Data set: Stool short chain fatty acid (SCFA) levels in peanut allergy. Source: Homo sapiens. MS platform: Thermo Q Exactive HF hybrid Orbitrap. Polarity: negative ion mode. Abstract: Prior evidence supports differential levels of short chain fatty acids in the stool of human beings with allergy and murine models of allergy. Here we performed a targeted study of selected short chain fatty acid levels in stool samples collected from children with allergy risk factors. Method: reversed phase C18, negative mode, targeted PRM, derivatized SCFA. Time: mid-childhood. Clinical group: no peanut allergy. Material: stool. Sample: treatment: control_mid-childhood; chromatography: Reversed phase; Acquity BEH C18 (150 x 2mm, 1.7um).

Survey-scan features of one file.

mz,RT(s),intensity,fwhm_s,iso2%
409.051,641,6.7e3,4,-
203.844,641,6.6e3,3,-
252.096,641,2.2e4,6,-
317.003,641,8.8e3,11,-
187.018,641,7.4e3,2,-
242.990,641,6.1e3,4,-
485.006,641,6.1e3,2,-
255.152,642,1.8e4,3,-
235.990,642,1.2e4,4,-
262.996,642,1.1e4,27,-
160.841,642,8.8e3,2,-
302.900,642,6.0e3,4,-
192.989,642,8.6e3,14,-
267.909,642,8.3e3,9,-
475.023,642,7.7e3,3,-
397.091,642,1.9e4,2,-
224.999,642,1.0e4,5,-
338.989,642,7.8e3,5,-
218.057,642,7.7e3,2,-
219.009,642,6.3e3,4,-
214.994,643,2.1e4,8,-
152.022,643,1.6e4,3,-
465.055,643,7.8e3,5,-
298.888,643,6.9e3,2,-
319.019,643,6.8e3,4,-
398.990,643,6.7e3,4,-
368.980,643,7.8e3,4,-
193.926,643,7.4e3,10,-
327.008,643,7.2e3,2,-
367.060,643,7.0e3,5,-
229.145,643,1.7e4,4,-
415.058,643,8.7e3,9,-
262.852,643,7.3e3,5,-
245.003,643,7.1e3,3,-
159.893,643,8.7e3,20,-
327.192,643,8.6e3,7,-
236.999,643,7.9e3,21,-
331.039,643,7.8e3,4,-
239.015,643,6.9e3,6,-
232.945,644,8.2e3,3,-
377.045,644,7.9e3,6,-
162.998,644,7.8e3,1,-
451.023,644,6.7e3,3,-
315.182,644,1.4e4,3,-
329.044,644,7.6e3,5,-
447.048,644,6.7e3,2,-
259.934,644,6.3e3,4,-
213.104,644,5.9e3,2,-
236.979,645,6.7e3,2,-
174.915,645,6.6e3,2,-
385.015,645,1.0e4,2,-
322.994,645,8.7e3,2,-
174.998,645,7.3e3,6,-
344.979,645,6.2e3,2,-
482.108,645,1.7e4,3,-
472.079,645,7.7e3,2,-
247.020,645,7.4e3,4,-
185.118,645,9.0e3,7,-
248.080,646,9.8e3,13,-
164.928,646,9.3e3,2,-
312.993,646,8.9e3,7,-
254.990,646,7.9e3,2,-
245.005,646,7.5e3,4,-
235.991,646,1.4e4,6,-
292.011,646,8.9e3,10,-
152.996,646,8.0e3,8,-
420.842,646,7.3e3,8,-
260.005,646,6.7e3,4,-
306.983,647,1.2e4,8,-
282.982,647,8.5e3,3,-
398.990,647,7.9e3,4,-
162.998,647,7.8e3,1,-
482.206,647,7.0e3,1,-
162.019,647,8.3e3,3,-
372.140,647,8.1e3,1,-
394.977,647,8.4e3,4,-
289.033,647,6.1e3,3,-
282.950,647,7.7e3,4,-
315.064,647,7.0e3,2,-
330.900,647,7.0e3,3,-
286.977,647,6.9e3,5,-
377.003,647,6.5e3,4,-
487.235,648,2.2e4,3,-
417.117,648,1.2e4,3,-
301.028,648,7.3e3,5,-
457.033,648,7.2e3,2,-
446.907,648,9.3e3,3,-
322.997,648,8.3e3,4,-
188.887,648,8.1e3,5,-
258.981,648,7.7e3,5,-
338.989,648,7.5e3,2,-
302.900,648,6.7e3,3,-
304.915,648,8.6e3,9,-
369.121,648,8.4e3,1,-
310.978,648,7.6e3,2,-
285.001,649,9.9e3,12,-
329.023,649,8.0e3,2,-
237.016,649,7.6e3,2,-
319.019,649,7.3e3,2,-
449.044,649,7.2e3,2,-
331.059,649,7.0e3,2,-
235.020,649,6.9e3,7,-
267.909,649,6.4e3,5,-
254.892,649,1.7e4,4,-
475.023,649,8.0e3,1,-
193.926,649,7.2e3,2,-
187.942,649,6.4e3,2,-
343.080,649,1.6e4,2,-
429.001,649,8.3e3,12,-
424.012,649,6.6e3,1,-
256.890,649,1.6e4,5,-
216.937,649,9.5e3,27,-
230.909,649,7.8e3,5,-
409.051,649,7.8e3,4,-
272.045,650,2.1e4,3,-
299.064,650,1.5e4,2,-
198.923,650,1.0e4,79,-
485.025,650,8.9e3,7,-
227.011,650,7.5e3,7,-
217.854,650,6.8e3,3,-
465.055,650,8.3e3,4,-
267.027,650,7.8e3,2,-
434.992,650,7.7e3,3,-
344.980,650,7.3e3,6,-
333.939,650,6.7e3,4,-
197.003,650,7.8e3,5,-
219.045,650,7.6e3,1,-
154.996,650,7.4e3,12,-
174.998,650,6.5e3,2,-
409.031,650,6.1e3,2,-
164.928,650,8.8e3,3,-
152.996,650,7.5e3,4,-
306.999,651,8.2e3,6,-
385.015,651,8.1e3,3,-
229.874,651,7.9e3,5,-
425.007,651,7.3e3,6,-
212.997,651,7.0e3,3,-
351.125,651,1.2e4,2,-
187.134,651,8.8e3,3,-
196.947,651,7.8e3,6,-
361.050,651,7.1e3,5,-
299.017,651,8.5e3,4,-
234.912,651,8.4e3,3,-
234.984,651,7.3e3,5,-
235.991,652,1.2e4,2,-
447.048,652,6.6e3,3,-
314.111,652,8.3e3,2,-
261.016,652,6.6e3,4,-
397.011,652,9.8e3,11,-
159.981,652,7.8e3,5,-
212.998,652,7.6e3,2,-
187.942,652,7.5e3,4,-
236.104,652,6.8e3,1,-
322.994,652,7.6e3,2,-
331.039,652,7.5e3,9,-
446.907,652,7.4e3,5,-
282.950,652,7.3e3,2,-
184.895,652,6.7e3,2,-
345.039,652,6.4e3,3,-
291.028,652,6.2e3,2,-
290.988,653,8.4e3,2,-
297.037,653,8.1e3,3,-
330.900,653,7.2e3,3,-
159.893,653,6.6e3,5,-
443.053,653,5.7e3,1,-
411.011,653,8.6e3,15,-
299.012,653,7.0e3,1,-
447.135,653,1.9e4,3,-
449.044,653,8.4e3,5,-
377.045,653,6.0e3,2,-
224.999,654,9.9e3,13,-
262.852,654,8.1e3,1,-
359.034,654,7.2e3,2,-
249.000,654,7.1e3,2,-
445.112,654,2.1e4,3,-
377.274,654,8.1e3,1,-
420.842,654,7.5e3,7,-
250.145,654,7.4e3,6,-
459.049,654,6.7e3,2,-
293.003,654,6.7e3,4,-
237.016,654,6.4e3,3,-
265.143,654,9.1e3,2,-
298.888,654,6.4e3,4,-
164.928,655,9.7e3,3,-
354.984,655,7.7e3,8,-
184.895,655,8.8e3,2,-
339.028,655,7.9e3,5,-
479.016,655,7.4e3,4,-
229.901,655,6.4e3,2,-
314.989,656,2.0e4,4,-
156.894,656,6.9e3,3,-
361.050,656,6.4e3,2,-
361.064,656,2.0e4,3,-
315.059,656,8.6e3,2,-
219.845,656,7.9e3,3,-
282.950,656,7.7e3,2,-
297.048,656,1.3e4,2,-
166.926,656,9.1e3,7,-
197.003,656,8.2e3,4,-
344.980,656,7.0e3,2,-
166.014,656,6.5e3,4,-
213.104,656,6.5e3,2,-
248.996,656,6.0e3,2,-
459.028,656,7.8e3,2,-
254.893,656,6.2e3,2,-
393.020,657,8.0e3,13,-
381.036,657,7.3e3,5,-
493.014,657,6.3e3,2,-
267.010,657,7.7e3,4,-
330.178,657,7.5e3,1,-
344.997,657,7.4e3,4,-
150.946,657,6.6e3,5,-
315.064,657,7.4e3,9,-
262.852,658,8.7e3,3,-
251.015,658,8.1e3,6,-
334.994,658,6.9e3,3,-
425.007,658,8.4e3,3,-
241.892,658,7.3e3,5,-
153.868,658,6.1e3,2,-
323.034,658,6.3e3,2,-
